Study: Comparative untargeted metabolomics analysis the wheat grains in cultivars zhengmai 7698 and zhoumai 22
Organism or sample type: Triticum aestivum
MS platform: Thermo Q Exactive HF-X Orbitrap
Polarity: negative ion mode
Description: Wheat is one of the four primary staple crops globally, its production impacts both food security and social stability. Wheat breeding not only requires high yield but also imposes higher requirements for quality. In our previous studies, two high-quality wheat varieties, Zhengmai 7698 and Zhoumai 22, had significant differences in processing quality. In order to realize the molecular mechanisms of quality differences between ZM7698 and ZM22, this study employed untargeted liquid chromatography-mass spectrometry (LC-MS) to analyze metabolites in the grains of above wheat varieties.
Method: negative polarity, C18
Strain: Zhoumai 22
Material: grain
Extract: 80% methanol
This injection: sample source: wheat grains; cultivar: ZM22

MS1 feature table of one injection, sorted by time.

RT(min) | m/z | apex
0.53 | 218.9819 | 1.7e6
0.53 | 173.9256 | 1.3e6
0.54 | 256.9550 | 2.7e6
0.54 | 213.0553 | 1.4e6
0.55 | 137.0234 | 5.5e6
0.57 | 235.9259 | 6.3e6
0.57 | 207.9307 | 4.3e6
0.63 | 141.0183 | 2.3e6
0.63 | 146.9603 | 2.1e6
0.69 | 160.8412 | 3.2e6
0.69 | 162.8383 | 3.0e6
0.76 | 160.8412 | 3.0e6
0.78 | 198.9359 | 5.6e6
0.80 | 160.8412 | 3.2e6
0.80 | 162.8383 | 3.1e6
0.86 | 132.8668 | 9.6e6
0.90 | 122.0317 | 1.5e6
0.93 | 132.8668 | 9.2e6
0.93 | 116.9274 | 4.7e6
1.04 | 137.0234 | 3.7e6
1.09 | 162.8382 | 9.7e6
1.09 | 164.8353 | 3.2e6
1.09 | 170.8700 | 3.1e6
1.09 | 126.8798 | 2.7e6
1.09 | 114.9871 | 2.0e6
1.09 | 172.8670 | 2.0e6
1.09 | 170.8324 | 1.8e6
1.09 | 128.8769 | 1.7e6
1.09 | 255.8220 | 1.3e6
1.09 | 219.8450 | 1.3e6
1.10 | 132.9800 | 4.1e6
1.10 | 163.8393 | 2.4e6
1.10 | 165.8364 | 2.2e6
1.10 | 294.9536 | 1.7e6
1.11 | 408.9336 | 1.6e6
1.11 | 203.0042 | 1.3e6
1.13 | 275.9058 | 2.0e6
1.13 | 120.9536 | 1.7e6
1.13 | 542.9121 | 1.6e6
1.13 | 270.9796 | 1.5e6
1.14 | 322.9411 | 8.1e6
1.14 | 340.9461 | 8.1e6
1.14 | 246.9600 | 6.0e6
1.14 | 132.9801 | 5.8e6
1.14 | 454.9267 | 5.4e6
1.14 | 376.9099 | 3.2e6
1.14 | 426.9317 | 2.3e6
1.14 | 378.9070 | 2.3e6
1.14 | 475.9227 | 2.3e6
1.14 | 588.9034 | 2.2e6
1.14 | 299.8751 | 1.7e6
1.14 | 266.9245 | 1.6e6
1.14 | 426.9183 | 1.5e6
1.14 | 476.9195 | 1.4e6
1.14 | 377.9112 | 1.3e6
1.15 | 502.9178 | 9.9e6
1.15 | 114.9873 | 7.8e6
1.15 | 472.9243 | 6.3e6
1.15 | 422.8869 | 5.6e6
1.15 | 474.9218 | 4.5e6
1.15 | 473.9256 | 3.7e6
1.15 | 358.9442 | 2.5e6
1.15 | 507.8732 | 2.3e6
1.15 | 586.9057 | 2.1e6
1.15 | 294.9455 | 1.9e6
1.15 | 534.8694 | 1.9e6
1.15 | 616.8986 | 1.6e6
1.15 | 537.8666 | 1.5e6
1.15 | 615.9012 | 1.4e6
1.15 | 541.9149 | 1.3e6
1.16 | 421.8876 | 9.5e6
1.16 | 516.8969 | 6.4e6
1.16 | 308.9056 | 6.0e6
1.16 | 420.8894 | 5.6e6
1.16 | 276.9536 | 5.1e6
1.16 | 309.9041 | 3.7e6
1.16 | 423.8851 | 3.3e6
1.16 | 304.9080 | 3.3e6
1.16 | 536.8675 | 2.4e6
1.16 | 535.8684 | 2.4e6
1.16 | 461.8665 | 2.1e6
1.16 | 540.9142 | 2.0e6
1.16 | 587.9066 | 1.8e6
1.16 | 614.8997 | 1.8e6
1.16 | 289.9490 | 1.5e6
1.16 | 278.9148 | 1.5e6
1.16 | 390.9160 | 1.3e6
1.17 | 193.9260 | 7.0e6
1.17 | 297.8780 | 4.2e6
1.17 | 192.9281 | 2.8e6
1.17 | 149.9358 | 2.4e6
1.17 | 437.8647 | 2.3e6
1.17 | 279.9118 | 2.2e6
1.17 | 418.8909 | 2.0e6
1.17 | 159.0135 | 1.9e6
1.17 | 303.9118 | 1.6e6
1.17 | 263.9176 | 1.6e6
1.17 | 323.8845 | 1.4e6
1.18 | 131.9833 | 5.1e6
1.18 | 373.0589 | 3.2e6
1.18 | 470.9031 | 2.8e6
1.18 | 158.9699 | 2.4e6
1.18 | 556.8881 | 1.5e6
1.19 | 206.9722 | 7.8e6
1.19 | 259.0785 | 6.3e6
1.19 | 356.9214 | 5.5e6
1.19 | 424.9079 | 5.3e6
1.19 | 180.9726 | 4.2e6
1.19 | 146.9601 | 3.5e6
1.19 | 508.8714 | 2.2e6
1.19 | 538.8889 | 1.5e6
1.19 | 486.8786 | 1.4e6
1.20 | 524.8433 | 6.5e6
1.20 | 310.9273 | 6.4e6
1.20 | 258.9173 | 2.4e6
1.20 | 399.0463 | 1.3e6
1.21 | 494.8243 | 7.6e6
1.21 | 578.7857 | 7.3e6
1.21 | 445.8108 | 3.4e6
1.21 | 580.7838 | 3.4e6
1.21 | 478.8501 | 2.9e6
1.21 | 562.8117 | 2.8e6
1.21 | 646.7736 | 2.8e6
1.21 | 426.8399 | 2.6e6
1.21 | 361.8494 | 2.5e6
1.21 | 342.8787 | 2.4e6
1.21 | 730.7355 | 1.9e6
1.21 | 732.7335 | 1.5e6
1.21 | 414.8582 | 1.5e6
1.21 | 510.8016 | 1.5e6
1.21 | 222.0367 | 1.4e6
1.21 | 662.7474 | 7.8e6
1.21 | 746.7089 | 5.0e6
1.21 | 830.6702 | 4.4e6
1.21 | 914.6315 | 3.0e6
1.21 | 145.0972 | 2.3e6
1.21 | 516.8185 | 1.8e6
1.21 | 600.7804 | 1.8e6
1.21 | 768.7036 | 1.7e6
1.21 | 998.5923 | 1.7e6
1.21 | 348.8958 | 1.4e6
1.21 | 852.6646 | 1.4e6
1.21 | 432.8573 | 1.3e6
1.22 | 868.6388 | 8.0e6
1.22 | 952.5998 | 5.4e6
1.22 | 804.6481 | 5.3e6
1.22 | 954.5985 | 4.1e6
1.22 | 1138.4939 | 4.0e6
1.22 | 972.5708 | 3.8e6
1.22 | 835.6433 | 3.0e6
1.22 | 196.9463 | 3.0e6
1.22 | 1038.5599 | 2.8e6
1.22 | 919.6046 | 2.4e6
1.22 | 961.5858 | 2.3e6
1.22 | 1120.5230 | 2.2e6
1.22 | 793.6633 | 2.1e6
1.22 | 751.6818 | 1.9e6
1.22 | 1122.5207 | 1.9e6
1.22 | 684.7419 | 1.8e6
1.22 | 1003.5650 | 1.7e6
1.22 | 792.6641 | 1.6e6
1.22 | 1206.4817 | 1.6e6
1.22 | 1204.4830 | 1.6e6
1.22 | 872.6386 | 1.5e6
1.22 | 282.9063 | 1.5e6
1.22 | 788.6772 | 1.5e6
1.22 | 827.6574 | 1.3e6
1.23 | 1052.5341 | 6.3e6
1.23 | 888.6096 | 4.8e6
1.23 | 720.6863 | 4.8e6
1.23 | 552.7632 | 4.2e6
1.23 | 843.6307 | 4.1e6
1.23 | 636.7246 | 4.1e6
1.23 | 1136.4945 | 3.6e6
1.23 | 759.6697 | 3.2e6
1.23 | 877.6252 | 3.1e6
1.23 | 1036.5615 | 3.0e6
1.23 | 468.8012 | 3.0e6
1.23 | 928.5912 | 3.0e6
1.23 | 1222.4543 | 2.9e6
1.23 | 842.6315 | 2.8e6
1.23 | 1056.5319 | 2.6e6
1.23 | 384.8394 | 2.6e6
1.23 | 758.6705 | 2.6e6
1.23 | 1004.5655 | 2.4e6
1.23 | 676.8730 | 2.3e6
1.23 | 1220.4548 | 2.3e6
1.23 | 1140.4921 | 1.9e6
1.23 | 238.0233 | 1.6e6
1.23 | 192.0174 | 1.5e6
1.23 | 300.8778 | 1.3e6
1.23 | 675.7081 | 1.3e6
1.24 | 540.7357 | 8.2e6
1.24 | 622.6991 | 7.9e6
1.24 | 257.0658 | 7.8e6
1.24 | 706.6605 | 7.8e6
1.24 | 708.6592 | 7.7e6
1.24 | 624.6972 | 6.9e6
1.24 | 792.6209 | 6.6e6
1.24 | 790.6220 | 6.4e6
1.24 | 118.9293 | 5.9e6
1.24 | 876.5821 | 5.0e6
1.24 | 424.9889 | 3.9e6
1.24 | 508.9500 | 3.5e6
1.24 | 592.9116 | 3.0e6
1.24 | 555.0375 | 3.0e6
1.24 | 386.8098 | 2.9e6
1.24 | 638.9993 | 2.1e6
1.24 | 692.6851 | 1.9e6
1.25 | 288.8511 | 8.3e6
1.25 | 456.7742 | 7.1e6
1.25 | 108.8997 | 3.4e6
1.25 | 522.7641 | 2.7e6
1.25 | 690.6871 | 2.3e6
1.25 | 606.7260 | 2.3e6
1.25 | 776.6470 | 1.7e6
1.26 | 461.0474 | 8.3e6
1.26 | 120.9267 | 7.8e6
1.26 | 247.0368 | 6.5e6
1.26 | 180.9303 | 4.9e6
1.26 | 463.0446 | 3.2e6
1.26 | 438.8026 | 2.7e6
1.26 | 249.0341 | 2.4e6
1.26 | 156.0770 | 1.4e6
1.27 | 473.1625 | 7.5e6
1.27 | 428.7738 | 6.1e6
1.27 | 342.7258 | 4.8e6
1.27 | 301.0557 | 4.4e6
1.27 | 430.7710 | 3.5e6
1.27 | 266.7960 | 3.3e6
1.27 | 578.6365 | 3.0e6
1.27 | 506.7012 | 1.9e6
1.28 | 112.8948 | 8.1e6
1.28 | 394.6970 | 7.6e6
1.28 | 336.6915 | 7.4e6
1.28 | 256.7670 | 7.3e6
1.28 | 354.8412 | 6.5e6
1.28 | 278.9113 | 6.5e6
1.28 | 260.7614 | 6.4e6
1.28 | 600.8810 | 5.6e6
1.28 | 184.8308 | 5.4e6
1.28 | 352.8439 | 5.3e6
1.28 | 406.6293 | 5.1e6
1.28 | 408.6266 | 5.1e6
1.28 | 392.7000 | 5.0e6
1.28 | 396.6941 | 5.0e6
1.28 | 468.6298 | 4.8e6
1.28 | 182.8337 | 4.7e6
1.28 | 502.7066 | 4.6e6
1.28 | 482.5593 | 4.6e6
1.28 | 470.6269 | 4.3e6
1.28 | 189.0042 | 4.3e6
1.28 | 322.7617 | 4.0e6
1.28 | 504.7038 | 3.9e6
1.28 | 480.5621 | 3.9e6
1.28 | 426.7765 | 3.8e6
1.28 | 602.8785 | 3.6e6
1.28 | 598.8836 | 3.6e6
1.28 | 316.7229 | 3.6e6
1.28 | 356.8385 | 3.4e6
1.28 | 432.6531 | 3.3e6
1.28 | 490.7743 | 3.0e6
1.28 | 318.7200 | 3.0e6
1.28 | 317.8512 | 2.7e6
1.28 | 500.7093 | 2.4e6
1.28 | 262.7588 | 2.3e6
1.28 | 414.8441 | 2.3e6
1.28 | 209.0806 | 2.2e6
1.28 | 416.8413 | 2.2e6
1.28 | 430.6558 | 2.2e6
1.28 | 434.6505 | 2.1e6
1.28 | 186.8282 | 2.0e6
1.28 | 314.7258 | 1.9e6
1.28 | 508.5829 | 1.9e6
1.28 | 358.7206 | 1.9e6
1.28 | 391.7839 | 1.9e6
1.28 | 245.0335 | 1.6e6
1.28 | 356.7233 | 1.5e6
1.28 | 320.9705 | 1.5e6
1.29 | 524.9506 | 8.5e6
1.29 | 320.7644 | 8.1e6
1.29 | 167.0220 | 7.9e6
1.29 | 318.7671 | 6.4e6
1.29 | 205.9622 | 5.8e6
1.29 | 266.9790 | 5.3e6
1.29 | 243.9185 | 4.8e6
1.29 | 244.8344 | 4.2e6
1.29 | 455.0123 | 3.9e6
1.29 | 586.9513 | 3.9e6
1.29 | 528.9451 | 3.8e6
1.29 | 588.9482 | 3.5e6
1.29 | 246.8317 | 3.1e6
1.29 | 380.7676 | 2.9e6
1.29 | 662.8814 | 2.7e6
1.29 | 382.7646 | 2.7e6
1.29 | 207.9595 | 2.5e6
1.29 | 169.9853 | 2.5e6
1.29 | 169.0191 | 2.4e6
1.29 | 393.7809 | 2.3e6
1.29 | 245.9158 | 2.3e6
1.29 | 456.6972 | 2.3e6
1.29 | 194.0664 | 2.2e6
1.29 | 454.6999 | 2.1e6
1.29 | 319.8485 | 2.0e6
1.29 | 660.8843 | 1.8e6
1.29 | 458.6946 | 1.4e6
1.29 | 340.9113 | 1.3e6
1.29 | 305.9189 | 1.3e6
1.30 | 132.9451 | 6.9e6
1.30 | 134.8935 | 6.7e6
1.30 | 158.8458 | 5.0e6
1.30 | 132.8667 | 3.4e6
1.30 | 287.9811 | 2.8e6
1.30 | 127.0501 | 2.7e6
1.30 | 134.9422 | 2.7e6
1.30 | 166.8322 | 2.6e6
1.30 | 153.8676 | 2.6e6
1.30 | 306.8349 | 2.6e6
1.30 | 134.8640 | 2.4e6
1.30 | 218.9940 | 2.2e6
1.30 | 379.8516 | 1.7e6
1.30 | 155.8647 | 1.7e6
1.30 | 205.8391 | 1.5e6
1.30 | 495.0076 | 1.4e6
1.30 | 156.9243 | 1.3e6
1.31 | 232.9021 | 8.2e6
1.31 | 513.0183 | 8.1e6
1.31 | 201.8014 | 8.0e6
1.31 | 277.0693 | 7.1e6
1.31 | 124.0062 | 6.8e6
1.31 | 366.0046 | 6.0e6
1.31 | 441.9345 | 4.7e6
1.31 | 439.9373 | 4.0e6
1.31 | 193.8150 | 3.8e6
1.31 | 268.9835 | 3.7e6
1.31 | 267.9629 | 3.0e6
1.31 | 515.8672 | 2.8e6
1.31 | 154.9272 | 2.8e6
1.31 | 501.9378 | 2.6e6
1.31 | 220.0320 | 2.4e6
1.31 | 318.9756 | 2.3e6
1.31 | 708.1215 | 2.3e6
1.31 | 279.0664 | 2.2e6
1.31 | 503.9351 | 2.1e6
1.31 | 259.0222 | 1.8e6
1.31 | 443.9312 | 1.7e6
1.32 | 129.0181 | 6.7e6
1.32 | 219.9779 | 6.2e6
1.32 | 171.0055 | 5.9e6
1.32 | 257.9342 | 5.9e6
1.32 | 271.1036 | 5.0e6
1.32 | 174.0449 | 4.3e6
1.32 | 368.0019 | 4.3e6
1.32 | 247.0586 | 4.2e6
1.32 | 293.0990 | 4.1e6
1.32 | 184.0011 | 3.8e6
1.32 | 300.0488 | 3.8e6
1.32 | 428.0048 | 3.6e6
1.32 | 176.0420 | 3.4e6
1.32 | 211.0819 | 3.3e6
1.32 | 231.0272 | 3.3e6
1.32 | 110.9840 | 3.1e6
1.32 | 367.0646 | 3.1e6
1.32 | 283.0671 | 3.1e6
1.32 | 273.0381 | 3.0e6
1.32 | 261.0380 | 2.9e6
1.32 | 389.1327 | 2.5e6
1.32 | 246.9859 | 2.5e6
1.32 | 280.0354 | 2.4e6
1.32 | 255.0719 | 2.3e6
1.32 | 316.0123 | 2.0e6
1.32 | 710.1191 | 1.9e6
1.32 | 575.0185 | 1.8e6
1.32 | 162.0399 | 1.8e6
1.32 | 266.0879 | 1.7e6
1.32 | 105.0181 | 1.5e6
1.32 | 313.1250 | 1.5e6
1.32 | 259.0133 | 1.4e6
1.32 | 249.0558 | 1.4e6
1.32 | 241.0116 | 1.3e6
1.33 | 583.1279 | 8.8e6
1.33 | 218.0254 | 8.0e6
1.33 | 168.9803 | 7.6e6
1.33 | 175.0463 | 7.5e6
1.33 | 355.0881 | 6.8e6
1.33 | 219.0982 | 6.2e6
1.33 | 319.0909 | 5.4e6
1.33 | 124.9902 | 4.1e6
1.33 | 307.1146 | 4.0e6
1.33 | 279.0486 | 3.6e6
1.33 | 132.0401 | 3.3e6
1.33 | 176.0555 | 3.2e6
1.33 | 176.9351 | 3.0e6
1.33 | 250.0929 | 2.8e6
1.33 | 269.0879 | 2.0e6
1.33 | 102.0547 | 1.8e6
1.33 | 228.0637 | 1.8e6
1.33 | 337.0543 | 1.8e6
1.33 | 260.0885 | 1.7e6
1.33 | 163.0602 | 1.6e6
